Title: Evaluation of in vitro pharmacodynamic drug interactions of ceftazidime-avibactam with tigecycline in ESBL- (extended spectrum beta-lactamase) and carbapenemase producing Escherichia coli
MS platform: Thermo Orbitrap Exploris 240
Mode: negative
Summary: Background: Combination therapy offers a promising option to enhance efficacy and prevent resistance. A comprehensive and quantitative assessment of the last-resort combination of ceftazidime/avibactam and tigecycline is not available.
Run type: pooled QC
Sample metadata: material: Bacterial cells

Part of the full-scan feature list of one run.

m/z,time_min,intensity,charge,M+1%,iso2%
231.0987,11.73,1.5e6,1,8,-
155.0019,11.73,5.6e5,1,3,-
239.0675,11.73,1.1e5,1,16,-
176.8435,11.73,9.8e4,-,-,-
123.9022,11.74,8.8e5,-,-,-
192.9115,11.74,1.5e5,-,-,-
324.0321,11.75,1.8e5,1,21,-
235.9537,11.75,1.1e5,-,-,-
116.9286,11.76,7.8e5,-,-,-
117.9288,11.76,9.1e4,-,-,-
134.8948,11.77,1.5e6,-,-,-
170.8334,11.77,9.5e4,-,-,-
158.9392,11.79,2.9e5,-,-,-
116.9287,11.80,7.6e5,-,-,-
65.0146,11.80,2.1e5,-,-,-
179.0383,11.80,1.6e5,-,-,-
125.9002,11.81,3.0e5,-,-,-
188.0566,11.81,1.6e5,-,-,-
117.0194,11.83,1.8e6,-,-,-
61.0181,11.85,2.0e6,-,-,-
73.0295,11.85,1.1e6,-,-,-
225.7960,11.85,2.8e5,-,-,-
145.0507,11.86,1.1e5,-,-,-
123.9022,11.87,8.3e5,-,-,-
174.0409,11.88,4.8e5,1,7,-
61.0183,11.91,1.9e6,-,-,-
156.9910,11.91,4.0e5,-,-,-
106.0412,11.91,1.4e5,-,-,-
221.0044,11.94,1.2e5,-,-,-
134.8950,11.95,7.0e5,-,-,-
155.0019,11.95,5.9e5,-,-,-
276.0522,11.97,8.9e4,-,-,-
300.9919,11.98,1.8e5,-,-,-
316.9658,11.98,1.4e5,-,-,-
294.9838,11.98,9.1e4,-,-,-
99.0088,11.99,1.2e6,1,3,-
201.9971,11.99,1.0e6,1,6,2
257.0280,11.99,1.0e6,1,8,-
134.8948,11.99,7.9e5,-,-,-
223.7985,11.99,5.1e5,-,-,-
273.0019,11.99,2.1e5,-,-,-
217.9448,11.99,1.1e5,-,-,-
397.0371,11.99,8.8e4,-,-,-
61.0181,12.00,2.0e6,-,-,-
216.9447,12.00,9.9e5,1,4,-
221.8006,12.00,4.3e5,-,-,-
171.0066,12.00,2.8e5,-,-,-
279.0099,12.00,1.9e5,-,-,-
199.0226,12.00,1.9e5,-,-,-
227.7938,12.00,8.9e4,-,-,-
155.0019,12.05,4.8e5,-,-,-
145.0144,12.05,3.4e5,-,-,-
229.0119,12.05,2.9e5,-,-,-
401.0162,12.05,1.9e5,-,-,-
123.9021,12.07,8.7e5,-,-,-
347.0402,12.08,2.8e5,1,12,-
145.0144,12.09,1.3e6,1,4,-
101.0245,12.09,5.3e5,1,3,-
134.8948,12.10,1.1e6,-,-,-
158.9392,12.10,3.0e5,-,-,-
136.8633,12.10,2.7e5,-,-,-
116.9287,12.11,7.7e5,-,-,-
628.0558,12.11,4.3e5,1,17,6
302.5336,12.11,2.8e5,2,23,-
170.8334,12.11,1.4e5,-,-,-
235.9537,12.11,1.1e5,-,-,-
168.8364,12.11,1.0e5,-,-,-
208.9347,12.12,2.3e5,-,-,-
644.0297,12.12,1.3e5,1,18,-
286.9120,12.12,1.0e5,-,-,-
313.9311,12.13,1.3e5,-,-,-
278.0006,12.14,1.3e5,-,-,-
131.0351,12.17,2.1e5,1,8,-
306.0498,12.18,3.4e5,1,11,-
146.9661,12.19,1.5e6,-,-,-
243.0987,12.19,2.7e5,1,11,-
65.0146,12.19,1.6e5,-,-,-
61.0182,12.21,1.8e6,-,-,-
155.0019,12.21,5.7e5,-,-,-
61.0181,12.23,1.9e6,-,-,-
127.0014,12.24,3.5e5,1,4,-
136.8633,12.24,2.7e5,-,-,-
116.9287,12.25,6.1e5,-,-,-
156.9910,12.25,4.3e5,-,-,-
83.0251,12.25,4.0e5,-,-,-
247.0937,12.25,1.5e5,-,-,-
410.0278,12.25,8.7e4,-,-,-
61.0183,12.28,1.8e6,-,-,-
155.0019,12.29,5.4e5,-,-,-
83.0251,12.29,4.3e5,-,-,-
106.0412,12.29,3.1e5,-,-,-
136.8633,12.30,3.1e5,-,-,-
61.0181,12.31,1.9e6,-,-,-
132.8680,12.31,1.2e6,-,-,-
123.9022,12.32,7.8e5,-,-,-
179.0383,12.32,1.8e5,-,-,-
89.0245,12.33,5.0e5,-,-,-
134.8948,12.34,8.4e5,-,-,-
172.9581,12.34,3.5e5,-,-,-
232.9248,12.34,1.4e5,-,-,-
